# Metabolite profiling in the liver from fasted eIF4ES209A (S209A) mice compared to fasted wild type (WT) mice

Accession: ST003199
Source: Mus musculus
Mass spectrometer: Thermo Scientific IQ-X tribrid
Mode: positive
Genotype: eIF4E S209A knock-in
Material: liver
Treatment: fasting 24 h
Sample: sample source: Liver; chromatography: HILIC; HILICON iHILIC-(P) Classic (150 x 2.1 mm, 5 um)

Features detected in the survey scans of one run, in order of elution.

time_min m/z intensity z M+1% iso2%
4.74 379.172 6.7e4 - - -
4.74 145.099 5.8e4 - - -
4.74 117.139 5.5e4 - - -
4.74 220.118 4.2e4 - - -
4.77 214.108 3.5e5 1 10 -
4.77 172.097 3.3e5 1 10 -
4.77 255.095 3.0e5 - - -
4.77 133.061 1.7e5 - - -
4.77 271.069 1.1e5 - - -
4.77 254.100 1.0e5 - - -
4.77 250.119 9.2e4 - - -
4.77 210.088 7.5e4 - - -
4.77 268.091 7.1e4 - - -
4.77 261.145 6.1e4 - - -
4.77 207.171 5.8e4 - - -
4.77 216.087 5.7e4 - - -
4.77 84.081 5.4e4 - - -
4.77 175.071 5.1e4 - - -
4.77 786.435 5.0e4 2 103 -
4.77 439.186 5.0e4 - - -
4.77 144.093 4.2e4 - - -
4.77 127.050 4.1e4 - - -
4.77 294.101 4.0e4 - - -
4.77 100.039 3.9e4 - - -
4.79 330.192 3.1e5 1 17 -
4.79 144.106 2.0e5 - - -
4.79 151.144 1.9e5 - - -
4.79 332.207 1.7e5 1 20 -
4.79 246.109 1.5e5 - - -
4.79 417.199 1.1e5 - - -
4.79 423.184 1.0e5 - - -
4.79 127.123 8.8e4 - - -
4.79 191.085 7.5e4 - - -
4.79 425.196 4.8e4 - - -
4.79 839.262 4.7e4 - - -
4.79 256.116 4.5e4 - - -
4.79 159.076 3.8e4 - - -
4.79 780.374 3.6e4 - - -
4.82 234.134 5.3e5 1 10 7
4.82 216.123 1.9e5 - - -
4.82 285.084 1.1e5 - - -
4.82 141.068 8.2e4 - - -
4.82 198.124 8.2e4 - - -
4.82 148.097 7.5e4 - - -
4.82 839.663 7.3e4 - - -
4.82 180.102 5.6e4 - - -
4.82 462.395 5.0e4 1 40 -
4.82 153.041 4.3e4 - - -
4.82 840.065 3.9e4 - - -
4.85 122.081 4.4e5 - - -
4.85 292.151 2.8e5 1 13 -
4.85 148.060 2.3e5 - - -
4.85 359.193 1.4e5 - - -
4.85 839.463 7.8e4 - - -
4.85 304.176 6.1e4 - - -
4.85 839.864 4.6e4 - - -
4.85 212.066 4.0e4 - - -
4.85 255.109 3.8e4 - - -
4.87 322.107 5.6e5 1 13 -
4.87 144.066 4.4e5 - - -
4.87 189.097 3.8e5 - - -
4.87 106.086 2.8e5 - - -
4.87 190.085 2.8e5 - - -
4.87 102.055 2.7e5 - - -
4.87 189.095 2.5e5 - - -
4.87 399.149 2.4e5 1 18 -
4.87 221.113 2.1e5 - - -
4.87 267.134 1.4e5 1 15 -
4.87 126.055 8.1e4 - - -
4.87 189.103 6.5e4 - - -
4.87 414.261 6.0e4 - - -
4.87 304.158 5.4e4 - - -
4.87 310.177 4.2e4 - - -
4.87 570.192 3.8e4 - - -
4.90 143.082 4.9e5 1 8 -
4.90 262.111 3.1e5 1 11 -
4.90 130.052 2.3e5 - - -
4.90 261.127 9.4e4 - - -
4.90 172.052 8.1e4 - - -
4.90 246.124 5.6e4 - - -
4.90 204.087 4.8e4 - - -
4.90 774.194 4.1e4 - - -
4.92 159.113 3.2e5 - - -
4.92 556.252 9.7e4 - - -
4.92 233.150 5.2e4 - - -
4.92 150.077 5.1e4 - - -
4.95 130.086 6.0e5 1 7 -
4.95 320.182 2.9e5 1 16 -
4.95 630.359 1.5e5 2 65 -
4.95 127.073 1.1e5 - - -
4.95 234.097 7.8e4 - - -
4.95 490.199 7.0e4 - - -
4.95 132.116 7.0e4 - - -
4.95 225.090 5.4e4 - - -
4.95 206.103 5.3e4 - - -
4.95 224.128 4.0e4 - - -
4.95 397.060 3.6e4 - - -
4.97 256.097 5.4e5 1 17 -
4.97 133.099 2.7e5 - - -
4.97 626.387 2.5e5 1 34 -
4.97 259.104 2.2e5 - - -
4.97 278.160 2.1e5 - - -
4.97 116.071 1.8e5 - - -
4.97 381.086 1.7e5 - - -
4.97 174.113 1.2e5 - - -
4.97 200.122 1.1e5 - - -
4.97 337.161 9.2e4 - - -
4.97 87.093 8.4e4 - - -
4.97 448.416 6.3e4 - - -
4.97 152.071 6.3e4 - - -
4.97 592.174 5.2e4 - - -
4.97 132.502 5.0e4 - - -
4.97 80.049 3.9e4 - - -
5.00 201.087 4.2e5 - - -
5.00 312.112 2.7e5 - - -
5.00 179.005 2.1e5 - - -
5.00 514.312 1.1e5 1 25 -
5.00 829.950 9.2e4 - - -
5.00 164.092 8.8e4 - - -
5.02 187.037 3.5e5 - - -
5.02 209.092 1.8e5 - - -
5.02 113.000 1.3e5 - - -
5.05 378.134 5.5e5 1 14 -
5.05 288.192 2.2e5 - - -
5.05 176.140 1.1e5 - - -
5.05 193.155 8.5e4 - - -
5.08 257.147 4.9e5 - - -
5.08 236.163 4.4e5 - - -
5.08 364.246 3.3e5 - - -
5.08 117.750 1.6e5 - - -
5.10 118.096 3.7e5 - - -
5.10 140.068 2.4e5 - - -
5.10 329.175 2.2e5 - - -
5.10 200.176 2.0e5 - - -
5.10 204.104 1.7e5 - - -
5.10 204.892 7.3e4 - - -
5.13 235.177 4.0e5 - - -
5.13 407.240 3.9e5 - - -
5.13 156.042 8.9e4 - - -
5.13 80.301 7.8e4 - - -
5.15 118.094 4.3e5 - - -
5.15 204.141 3.1e5 - - -
5.15 137.051 2.6e5 - - -
5.15 137.048 2.4e5 - - -
5.18 85.028 5.9e5 - - -
5.18 145.050 5.2e5 - - -
5.18 303.192 2.0e5 - - -
5.18 102.092 5.4e4 - - -
5.20 204.109 4.1e5 - - -
5.20 138.043 3.4e5 - - -
5.20 291.071 3.2e5 - - -
5.20 118.098 1.0e5 - - -
5.20 204.150 8.0e4 - - -
5.20 899.244 7.5e4 - - -
5.20 480.176 5.5e4 - - -
5.23 132.107 4.3e5 - - -
5.23 186.113 3.5e5 - - -
5.23 72.081 2.1e5 - - -
5.23 710.138 1.5e5 - - -
5.23 759.573 1.1e5 - - -
5.23 76.461 9.3e4 - - -
5.23 76.463 7.3e4 - - -
5.25 410.106 5.0e5 - - -
5.25 133.099 1.4e5 - - -
5.25 262.129 1.0e5 - - -
5.25 303.156 9.5e4 - - -
5.25 514.312 6.7e4 - - -
5.25 87.093 5.5e4 - - -
5.28 302.142 5.7e5 1 18 -
5.28 189.087 5.0e5 1 5 -
5.28 331.151 3.4e5 1 12 -
5.28 132.096 2.5e5 - - -
5.28 172.061 1.1e5 - - -
5.28 307.044 9.3e4 - - -
5.28 132.110 9.2e4 - - -
5.28 448.062 3.6e4 - - -
5.30 159.077 4.5e5 - - -
5.30 369.133 3.3e5 1 16 -
5.30 115.087 3.1e5 - - -
5.30 84.081 2.2e5 - - -
5.30 114.055 1.7e5 - - -
5.30 417.199 1.4e5 - - -
5.30 183.077 1.2e5 - - -
5.30 70.065 1.1e5 - - -
5.30 408.198 1.0e5 - - -
5.30 361.074 8.2e4 - - -
5.30 139.087 7.3e4 - - -
5.30 113.071 7.1e4 - - -
5.30 87.044 6.8e4 - - -
5.30 249.091 5.8e4 - - -
5.30 339.059 5.7e4 - - -
5.30 513.231 5.6e4 - - -
5.30 200.103 5.1e4 - - -
5.30 246.145 5.1e4 - - -
5.30 164.092 4.3e4 - - -
5.30 187.097 3.9e4 - - -
5.30 272.197 3.7e4 - - -
5.33 360.202 4.8e5 1 21 -
5.33 157.097 4.1e5 1 6 -
5.33 148.043 3.6e5 - - -
5.33 240.096 3.4e5 - - -
5.33 119.016 2.3e5 - - -
5.33 102.055 2.0e5 - - -
5.33 362.218 1.9e5 - - -
5.33 256.070 1.3e5 - - -
5.33 166.053 1.3e5 - - -
5.33 114.091 1.1e5 - - -
5.33 151.058 1.1e5 - - -
5.33 631.123 9.1e4 - - -
5.33 400.245 6.9e4 - - -
5.33 175.108 6.7e4 - - -
5.33 136.043 6.2e4 - - -
5.33 322.107 5.5e4 - - -
5.33 146.027 5.4e4 - - -
5.33 905.002 4.6e4 - - -
5.35 250.051 2.9e5 - - -
5.35 401.251 2.4e5 1 14 -
5.35 393.170 1.4e5 - - -
5.35 102.037 1.3e5 - - -
5.35 194.102 1.1e5 - - -
5.35 277.140 9.4e4 - - -
5.35 100.051 9.1e4 - - -
5.35 289.177 6.6e4 - - -
5.35 317.111 5.1e4 - - -
5.35 200.092 5.1e4 - - -
5.35 124.059 4.8e4 - - -
5.38 202.108 2.2e5 1 16 -
5.38 300.127 2.2e5 1 12 -
5.38 185.627 1.8e5 - - -
5.38 184.072 1.2e5 - - -
5.38 194.048 5.5e4 - - -
5.38 352.124 5.3e4 - - -
5.38 227.184 4.9e4 - - -
5.38 299.122 3.9e4 - - -
5.38 434.400 3.7e4 - - -
5.41 172.116 1.6e5 - - -
5.41 251.139 1.2e5 - - -
5.41 333.169 6.8e4 - - -
5.41 310.140 5.5e4 - - -
5.41 103.956 5.3e4 - - -
5.41 341.149 4.9e4 - - -
5.41 144.618 4.1e4 - - -
5.41 218.102 4.0e4 - - -
5.41 502.299 3.9e4 - - -
5.41 123.079 3.9e4 - - -
5.41 231.144 3.7e4 - - -
5.43 301.151 2.6e5 - - -
5.43 248.130 2.4e5 - - -
5.43 130.061 2.3e5 - - -
5.43 101.071 2.1e5 - - -
5.43 86.060 2.0e5 - - -
5.43 406.209 1.4e5 1 22 -
5.43 367.151 1.2e5 1 22 -
5.43 248.173 1.0e5 - - -
5.43 365.229 1.0e5 - - -
5.43 121.966 9.5e4 - - -
5.43 392.150 9.3e4 - - -
5.43 169.097 9.2e4 - - -
5.43 99.055 8.6e4 - - -
5.43 194.118 8.2e4 - - -
5.43 235.913 8.0e4 - - -
5.43 186.124 7.9e4 - - -
5.43 373.245 6.8e4 - - -
5.43 407.230 6.1e4 - - -
5.43 479.192 5.8e4 - - -
5.43 198.043 5.6e4 - - -
5.43 198.088 5.6e4 - - -
5.43 310.176 4.2e4 - - -
5.43 252.048 4.1e4 - - -
5.43 171.077 4.0e4 - - -
5.43 315.159 4.0e4 - - -
5.46 165.114 3.3e5 - - -
5.46 255.091 1.3e5 - - -
5.46 114.066 1.1e5 - - -
5.46 228.084 1.1e5 - - -
5.46 232.154 7.2e4 - - -
5.46 85.029 7.0e4 - - -
5.46 224.151 6.6e4 - - -
5.46 120.081 6.5e4 - - -
5.46 174.076 5.3e4 - - -
5.46 478.186 4.7e4 - - -
5.48 248.161 3.9e5 - - -
5.48 257.125 1.7e5 - - -
5.48 244.079 8.2e4 - - -
5.48 233.915 8.0e4 - - -
5.48 192.087 6.6e4 - - -
5.48 367.172 6.0e4 - - -
5.48 249.180 4.4e4 - - -
5.48 559.320 4.2e4 - - -
5.48 247.125 4.2e4 - - -
5.48 123.964 3.6e4 - - -
5.51 207.124 2.4e5 - - -
5.51 326.127 2.1e5 - - -
5.51 213.124 1.9e5 - - -
5.51 112.087 1.8e5 - - -
5.51 138.047 1.6e5 - - -
5.51 186.113 1.4e5 - - -
5.51 348.202 1.3e5 - - -
5.51 307.035 1.2e5 - - -
5.51 335.145 1.2e5 - - -
5.51 145.097 1.0e5 - - -
5.51 205.107 8.7e4 - - -
5.51 324.061 8.1e4 - - -
5.51 426.189 5.8e4 - - -
5.51 130.065 4.1e4 - - -
5.51 210.043 3.8e4 - - -
5.51 88.039 3.7e4 - - -
5.51 87.055 3.7e4 - - -
5.54 159.092 5.6e5 - - -
5.54 175.071 4.8e5 1 7 -
5.54 158.045 3.1e5 - - -
5.54 609.271 2.3e5 1 43 -
5.54 174.124 2.3e5 - - -
5.54 174.113 1.3e5 - - -
5.54 197.053 1.2e5 - - -
5.54 126.066 1.1e5 - - -
5.54 221.092 1.1e5 - - -
5.54 157.076 1.0e5 - - -
5.54 158.084 8.6e4 - - -
5.54 146.060 7.9e4 - - -
5.54 206.095 7.5e4 - - -
5.54 219.077 7.4e4 - - -
5.54 175.087 6.9e4 - - -
5.54 416.186 6.8e4 - - -
5.54 132.081 6.0e4 - - -
5.54 290.143 4.9e4 - - -
5.54 231.098 4.7e4 - - -
5.54 138.073 4.6e4 - - -
5.54 138.038 3.8e4 - - -
5.54 133.061 3.6e4 - - -
5.56 138.049 4.2e5 - - -
5.56 224.113 4.1e5 1 10 -
5.56 227.114 2.4e5 - - -
5.56 332.207 1.9e5 1 14 -
5.56 701.224 1.5e5 1 29 -
5.56 346.186 1.4e5 - - -
5.56 329.219 6.9e4 - - -
5.56 138.042 5.9e4 - - -
5.56 270.145 4.6e4 - - -
5.56 138.482 3.6e4 - - -
5.59 304.103 3.6e5 1 16 -
5.59 139.052 2.3e5 - - -
5.59 162.113 2.3e5 - - -
5.59 94.065 2.0e5 - - -
5.59 640.403 1.8e5 1 40 -
5.59 275.103 1.6e5 - - -
5.59 258.109 1.5e5 1 14 -
5.59 93.057 1.3e5 - - -
5.59 365.156 7.7e4 - - -
5.59 176.092 7.0e4 - - -
5.59 308.161 5.5e4 - - -
5.59 334.186 4.7e4 - - -
5.59 120.044 3.7e4 - - -
5.61 143.082 4.2e5 - - -
5.61 487.179 4.1e5 1 19 -
5.61 519.116 2.2e5 1 24 -
5.61 350.102 1.6e5 - - -
5.61 255.134 1.3e5 - - -
5.61 138.064 1.2e5 - - -
5.61 248.113 1.0e5 - - -
5.61 535.090 9.6e4 - - -
5.61 330.192 8.5e4 - - -
5.61 706.163 7.5e4 - - -
5.61 453.144 7.5e4 - - -
5.61 321.112 6.3e4 - - -
5.61 148.060 4.9e4 - - -
5.61 266.075 4.5e4 - - -
5.61 422.102 4.5e4 - - -
5.61 256.104 4.4e4 - - -
5.61 428.205 4.4e4 - - -
5.61 219.134 3.9e4 - - -
5.61 730.203 3.7e4 - - -
5.64 264.144 3.8e5 1 11 -
5.64 455.181 3.0e5 1 22 -
5.64 138.062 3.0e5 - - -
5.64 406.183 1.9e5 - - -
5.64 324.129 1.4e5 - - -
5.64 392.113 1.4e5 - - -
5.64 138.066 1.0e5 - - -
5.64 246.134 8.8e4 - - -
5.64 600.197 7.1e4 - - -
5.64 394.183 5.3e4 - - -
5.64 384.180 4.6e4 - - -
5.64 230.150 3.8e4 - - -
5.66 104.107 1.4e5 - - -
5.66 172.061 9.5e4 - - -
5.66 250.093 8.2e4 - - -
5.66 357.133 7.1e4 - - -
5.66 866.195 6.9e4 1 46 -
5.66 184.073 6.0e4 - - -
5.69 248.095 2.2e5 - - -
5.69 295.129 2.1e5 1 15 -
5.69 223.108 2.1e5 - - -
5.69 362.218 1.9e5 1 20 -
5.69 391.129 1.9e5 - - -
5.69 615.318 1.3e5 1 35 -
5.69 575.205 9.6e4 - - -
5.69 257.113 9.1e4 - - -
5.69 275.124 7.7e4 - - -
5.69 104.077 7.6e4 - - -
